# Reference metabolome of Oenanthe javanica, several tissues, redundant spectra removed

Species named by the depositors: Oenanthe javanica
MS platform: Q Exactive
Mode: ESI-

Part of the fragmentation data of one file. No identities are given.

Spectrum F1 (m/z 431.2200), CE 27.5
152.9948 100
78.9577 54
96.9684 6
431.2200 5
171.0055 4
150.9793 2

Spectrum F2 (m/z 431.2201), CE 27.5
152.9949 100
78.9577 72
431.2200 10
96.9684 5
171.0052 4
153.9984 2

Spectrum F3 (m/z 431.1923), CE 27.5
59.0125 100
251.1286 64
71.0125 22
89.0231 21
101.0232 14
99.0439 13
207.1384 12
431.1873 12
195.1021 9
227.0709 9
113.0232 9
96.9589 8
119.0337 8
285.0404 6
85.0283 5
191.0562 4
73.0283 4
252.1314 4
72.9917 3
255.0293 3
79.9559 3
284.0328 3
93.0333 3
87.0075 3
149.0959 3
345.1049 2

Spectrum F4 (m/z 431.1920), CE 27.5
59.0125 100
311.0561 50
283.0614 27
149.0963 12
341.0666 10
71.0126 6
117.0337 6
312.0601 5
89.0231 4
323.0567 4
101.0232 4
281.0461 4
269.0450 3
96.9587 3
161.0238 3
284.0650 3
73.0282 2
163.0388 2
282.0526 2
113.0232 2

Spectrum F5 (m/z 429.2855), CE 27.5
59.0125 100
295.2275 15
152.9947 3
91.0387 3

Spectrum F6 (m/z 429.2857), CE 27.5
59.0125 100
295.2278 10
152.9949 8
78.9577 4

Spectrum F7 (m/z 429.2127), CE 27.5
59.0125 100
96.9588 44
343.1069 38
225.0764 26
385.1176 15
210.0527 15
89.0231 15
71.0125 14
223.1336 14
195.0291 14
267.1236 10
101.0232 7
369.1547 7
187.1124 4
113.0231 4
119.0339 4
344.1087 4
87.0076 4
191.0561 3
79.9563 3
85.0284 3
103.0026 3
331.0462 3
179.0553 3
151.0029 2
161.0965 2
386.1223 2
299.0200 2
249.1130 2
349.0564 2
167.0345 2

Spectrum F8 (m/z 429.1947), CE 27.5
115.9196 100
116.9197 6
116.9275 6
99.9246 5
172.9538 5
429.1950 4
100.9324 3

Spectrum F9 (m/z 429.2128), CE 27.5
59.0125 100
89.0231 13
96.9589 13
71.0126 12
225.0766 10
101.0232 7
195.0292 6
119.0339 5
349.0540 5
299.0191 5
331.0457 5
113.0234 4
151.0025 4
210.0528 4
178.9982 3
271.0245 3
317.0310 3
343.1055 2
179.0553 2
347.0424 2

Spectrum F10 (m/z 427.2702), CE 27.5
59.0125 100
293.2126 7
229.2597 2

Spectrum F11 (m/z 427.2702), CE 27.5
59.0125 100
293.2126 7
229.2597 2

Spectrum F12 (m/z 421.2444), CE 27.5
59.0125 100
96.9589 2
